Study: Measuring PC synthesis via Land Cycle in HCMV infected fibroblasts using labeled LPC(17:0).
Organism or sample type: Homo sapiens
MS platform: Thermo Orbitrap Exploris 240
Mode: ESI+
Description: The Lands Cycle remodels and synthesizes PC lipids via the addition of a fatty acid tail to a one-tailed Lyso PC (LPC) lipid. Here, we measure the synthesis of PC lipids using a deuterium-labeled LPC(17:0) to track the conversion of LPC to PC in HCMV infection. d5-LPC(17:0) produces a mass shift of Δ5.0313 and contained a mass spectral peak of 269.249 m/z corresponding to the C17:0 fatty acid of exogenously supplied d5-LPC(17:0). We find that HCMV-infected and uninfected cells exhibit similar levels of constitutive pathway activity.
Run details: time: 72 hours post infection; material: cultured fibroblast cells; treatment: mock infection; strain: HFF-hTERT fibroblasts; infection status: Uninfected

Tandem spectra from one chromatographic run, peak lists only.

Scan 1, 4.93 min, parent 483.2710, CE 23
117.091 645
147.161 623
173.820 563
190.124 515
228.965 999
243.039 554
472.840 547

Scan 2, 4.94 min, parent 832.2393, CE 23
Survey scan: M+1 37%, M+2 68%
104.107 179
221.085 116
239.095 181
281.052 139
299.063 195
355.070 999
359.029 132
415.038 213
429.089 115
788.253 104

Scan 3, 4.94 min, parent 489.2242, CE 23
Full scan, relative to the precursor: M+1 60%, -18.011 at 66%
97.025 23
105.022 21
105.996 19
194.005 20
292.213 20
400.985 22
489.225 999

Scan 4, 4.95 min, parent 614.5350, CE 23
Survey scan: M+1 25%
89.060 687
104.107 813
168.965 409
184.074 693
201.167 395
203.085 999
228.960 497
228.972 708
249.266 394
585.095 429

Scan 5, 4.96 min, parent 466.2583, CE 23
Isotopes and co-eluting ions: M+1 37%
67.063 774
228.965 999
302.272 812

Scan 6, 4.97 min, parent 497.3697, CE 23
86.096 13
438.302 19
497.376 999

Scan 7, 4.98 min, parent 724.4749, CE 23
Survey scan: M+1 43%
88.978 78
184.073 999
202.089 61
228.969 69
325.988 40
366.836 39
563.358 149
675.450 87
690.469 517
693.576 38

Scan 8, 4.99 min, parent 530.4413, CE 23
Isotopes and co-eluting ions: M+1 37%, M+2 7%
85.992 376
132.849 430
184.075 398
202.089 755
228.969 453
239.029 407
274.906 374
334.712 393
369.300 999
457.671 372

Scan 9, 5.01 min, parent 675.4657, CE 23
88.979 28
184.073 999
202.089 57
220.812 28
228.971 43
503.142 35
576.358 33
616.359 48

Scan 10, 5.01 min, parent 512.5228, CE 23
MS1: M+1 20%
57.045 383
104.107 889
110.931 375
133.086 583
184.074 797
187.207 399
226.014 366
248.311 410
327.201 999
430.224 405

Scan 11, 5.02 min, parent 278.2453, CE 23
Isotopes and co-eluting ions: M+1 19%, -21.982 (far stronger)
134.061 14
186.034 15
228.969 30
270.190 13
278.245 999

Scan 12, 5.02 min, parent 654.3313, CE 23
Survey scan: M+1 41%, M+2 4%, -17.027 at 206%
99.912 47
161.028 48
184.073 999
185.077 174
228.961 107
228.974 54
386.409 59
456.461 59
492.816 57
622.407 103

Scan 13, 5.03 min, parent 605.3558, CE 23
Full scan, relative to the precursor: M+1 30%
94.087 173
114.038 183
117.157 152
130.019 181
135.965 172
184.073 223
202.089 433
267.113 331
478.297 442
537.368 999

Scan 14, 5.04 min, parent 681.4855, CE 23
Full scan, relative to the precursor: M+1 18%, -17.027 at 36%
111.849 24
184.073 999
202.089 44
203.097 21
212.854 24
621.953 23
653.760 23
667.894 25
681.488 420

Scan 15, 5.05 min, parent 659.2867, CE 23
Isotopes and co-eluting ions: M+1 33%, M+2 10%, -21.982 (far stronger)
89.060 12
107.990 8
127.166 8
177.113 9
184.073 12
197.883 10
224.913 8
228.962 9
456.955 9
659.286 999

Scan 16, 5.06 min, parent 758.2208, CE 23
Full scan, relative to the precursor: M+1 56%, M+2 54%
184.073 114
221.084 241
239.095 242
281.050 326
299.061 999
355.070 419
359.028 333
415.036 448
429.088 658
503.107 564

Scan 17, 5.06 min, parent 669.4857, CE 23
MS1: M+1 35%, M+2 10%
86.096 16
160.164 12
173.959 11
184.073 999
185.077 20
203.785 12
228.970 25
260.996 12
588.349 13
669.486 473

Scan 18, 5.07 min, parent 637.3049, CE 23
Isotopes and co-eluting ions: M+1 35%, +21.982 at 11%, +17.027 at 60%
167.037 23
184.073 141
190.172 22
228.969 26
526.183 36
527.187 81
581.098 23
582.246 246
583.248 999
630.084 22

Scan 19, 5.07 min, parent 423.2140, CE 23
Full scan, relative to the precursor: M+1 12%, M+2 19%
56.948 22
61.094 20
78.107 22
86.076 20
102.884 20
136.027 23
209.125 22
254.985 21
300.188 20
423.214 999

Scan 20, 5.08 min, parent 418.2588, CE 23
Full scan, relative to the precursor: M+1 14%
75.955 492
85.896 455
202.089 999
228.970 687
363.172 926

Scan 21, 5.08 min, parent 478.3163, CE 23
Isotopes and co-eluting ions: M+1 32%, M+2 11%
171.010 460
228.968 999
231.085 410
362.696 470
365.990 488

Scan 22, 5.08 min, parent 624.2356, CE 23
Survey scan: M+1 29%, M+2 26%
89.060 294
177.897 209
184.073 999
185.077 214
202.089 301
372.923 164
432.734 172
456.052 155

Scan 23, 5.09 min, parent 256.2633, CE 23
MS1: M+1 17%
256.263 999

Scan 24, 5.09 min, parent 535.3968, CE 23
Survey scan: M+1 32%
369.300 7
535.396 999

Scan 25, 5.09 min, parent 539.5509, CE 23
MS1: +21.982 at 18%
104.107 439
188.937 172
203.085 999
228.970 449
241.249 190
268.711 175
308.104 178
327.202 245
401.913 165
480.301 621

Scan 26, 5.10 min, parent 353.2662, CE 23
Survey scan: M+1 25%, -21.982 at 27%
353.266 999

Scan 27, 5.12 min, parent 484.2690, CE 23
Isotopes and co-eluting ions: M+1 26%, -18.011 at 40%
52.902 77
63.096 80
77.995 74
88.978 78
107.952 90
308.202 79
333.359 77
467.355 90
484.275 999

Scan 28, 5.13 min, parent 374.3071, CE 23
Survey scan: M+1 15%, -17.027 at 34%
53.013 729
228.963 999
241.842 725
247.104 739

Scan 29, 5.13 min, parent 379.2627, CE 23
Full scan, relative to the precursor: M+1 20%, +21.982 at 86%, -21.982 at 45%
55.934 12
88.978 13
221.026 13
228.970 33
233.017 14
292.344 13
379.262 999

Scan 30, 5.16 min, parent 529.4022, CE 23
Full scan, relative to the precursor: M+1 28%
82.899 21
104.107 357
184.073 350
228.966 63
354.912 20
511.390 138
529.402 999

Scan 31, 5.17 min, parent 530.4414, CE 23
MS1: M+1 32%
104.107 999
164.008 275
184.073 864
188.053 244
200.127 216
369.301 469
463.212 236
487.278 618
501.486 220
512.393 548

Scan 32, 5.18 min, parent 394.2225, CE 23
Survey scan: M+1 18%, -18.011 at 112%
54.063 612
60.080 555
83.038 559
115.933 606
228.960 999
228.972 795
254.739 564

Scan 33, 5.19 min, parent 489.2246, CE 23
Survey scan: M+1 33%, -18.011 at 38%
68.928 21
88.978 88
183.167 24
202.078 142
203.084 26
228.958 21
231.107 24
260.274 22
418.992 26
489.225 999

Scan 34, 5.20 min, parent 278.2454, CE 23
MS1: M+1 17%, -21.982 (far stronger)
74.947 65
203.085 86
278.245 999

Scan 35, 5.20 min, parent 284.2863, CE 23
284.294 999

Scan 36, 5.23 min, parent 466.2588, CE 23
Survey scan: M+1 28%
135.920 443
156.063 470
177.874 423
228.958 662
228.971 999
335.174 534
343.919 472
377.924 555

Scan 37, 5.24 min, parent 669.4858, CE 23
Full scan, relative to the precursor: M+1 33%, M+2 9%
97.061 10
184.073 999
185.076 12
228.967 32
270.318 10
396.832 10
637.424 10
651.401 10
669.486 491

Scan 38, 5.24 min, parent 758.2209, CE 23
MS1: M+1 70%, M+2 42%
221.085 128
239.095 229
281.050 388
299.062 999
341.019 127
355.070 432
359.028 293
415.036 431
429.089 717
503.107 575

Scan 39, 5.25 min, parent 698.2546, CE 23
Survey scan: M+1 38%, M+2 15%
86.097 245
184.073 999
221.084 239
271.988 207
295.103 400
319.162 214
456.256 246
639.363 360
652.164 220
688.051 215

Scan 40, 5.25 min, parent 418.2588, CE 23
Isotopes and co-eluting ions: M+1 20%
208.888 671
228.965 999
245.943 769
271.891 621
284.719 611
301.679 612
409.103 587

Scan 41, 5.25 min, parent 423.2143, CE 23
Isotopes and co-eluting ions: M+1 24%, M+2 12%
59.972 16
86.987 20
145.173 19
162.084 18
181.940 20
228.970 21
423.214 999

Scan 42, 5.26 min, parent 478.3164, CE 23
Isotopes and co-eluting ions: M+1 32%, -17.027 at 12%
73.891 527
135.851 523
144.927 512
228.972 999

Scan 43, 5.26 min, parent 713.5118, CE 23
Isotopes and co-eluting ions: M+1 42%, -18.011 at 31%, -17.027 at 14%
80.948 200
146.021 207
168.167 199
184.065 185
184.073 999
228.965 526
538.898 183
665.692 206

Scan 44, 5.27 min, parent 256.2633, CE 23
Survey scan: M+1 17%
256.263 999

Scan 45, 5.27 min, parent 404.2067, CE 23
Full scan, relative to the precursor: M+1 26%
151.030 909
172.899 999
306.935 819
334.788 887

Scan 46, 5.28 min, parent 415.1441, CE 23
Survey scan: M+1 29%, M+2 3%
119.086 9
165.019 6
228.962 5
415.144 999

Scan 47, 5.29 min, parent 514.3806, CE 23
60.087 52
104.107 793
184.073 999
228.961 77
228.972 81
413.869 59
472.962 55
496.368 111
497.375 227
514.383 780

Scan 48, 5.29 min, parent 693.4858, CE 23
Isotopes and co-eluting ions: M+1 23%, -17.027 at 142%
184.073 999
191.087 28
193.135 25
228.960 31
284.996 31
573.092 29
693.484 380

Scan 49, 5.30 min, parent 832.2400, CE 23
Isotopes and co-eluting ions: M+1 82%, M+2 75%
184.074 119
202.089 172
221.084 202
239.096 116
281.051 196
299.062 314
355.070 999
415.037 139
429.089 132
503.107 183

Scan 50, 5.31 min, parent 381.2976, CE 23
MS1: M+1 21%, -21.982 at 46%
86.100 17
163.896 20
228.964 38
234.007 15
267.249 16
291.020 17
314.725 17
381.298 999

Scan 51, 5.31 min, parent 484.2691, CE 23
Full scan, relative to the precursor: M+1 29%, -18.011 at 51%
89.060 135
133.086 144
170.105 103
179.950 103
187.780 93
228.969 250
400.682 95
428.286 163
467.355 96
484.275 999

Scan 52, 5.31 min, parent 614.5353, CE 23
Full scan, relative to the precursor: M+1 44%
77.989 414
80.035 419
153.872 390
184.074 689
202.089 754
228.965 999
305.917 383
423.250 542
504.193 456

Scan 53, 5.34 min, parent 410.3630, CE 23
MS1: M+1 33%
69.946 486
86.953 499
93.968 469
148.172 488
154.123 999
169.034 448
179.029 501
213.203 466
261.104 525

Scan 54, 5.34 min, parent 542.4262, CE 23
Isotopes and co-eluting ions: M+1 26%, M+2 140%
85.107 27
104.107 792
148.922 30
184.073 999
199.126 34
231.078 32
285.303 27
313.388 27
525.407 322
529.992 32

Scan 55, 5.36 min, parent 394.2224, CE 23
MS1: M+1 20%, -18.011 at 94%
60.019 561
102.885 396
198.843 488
228.962 999
228.974 535
254.157 467
311.927 457
333.040 497

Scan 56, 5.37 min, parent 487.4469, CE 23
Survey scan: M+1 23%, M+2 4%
114.101 559
202.089 999
282.099 452
413.090 503
423.274 588
445.268 830
469.183 634

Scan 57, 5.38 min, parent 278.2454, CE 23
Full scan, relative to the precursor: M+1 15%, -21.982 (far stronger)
54.045 75
188.159 62
209.233 57
228.967 167
278.245 999

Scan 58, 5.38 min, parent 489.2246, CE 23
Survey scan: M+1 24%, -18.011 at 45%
80.084 18
96.965 19
128.011 19
256.145 20
400.983 107
418.119 18
418.995 103
433.251 34
446.274 27
489.225 999

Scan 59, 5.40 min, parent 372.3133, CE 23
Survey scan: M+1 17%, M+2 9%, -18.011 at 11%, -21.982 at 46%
75.969 22
100.053 24
111.994 20
116.107 30
202.089 42
226.931 20
311.295 43
354.337 52
356.071 29
372.313 999

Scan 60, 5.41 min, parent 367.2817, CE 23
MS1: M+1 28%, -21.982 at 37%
89.119 22
135.062 19
156.967 21
190.051 22
228.967 26
238.865 20
367.282 999
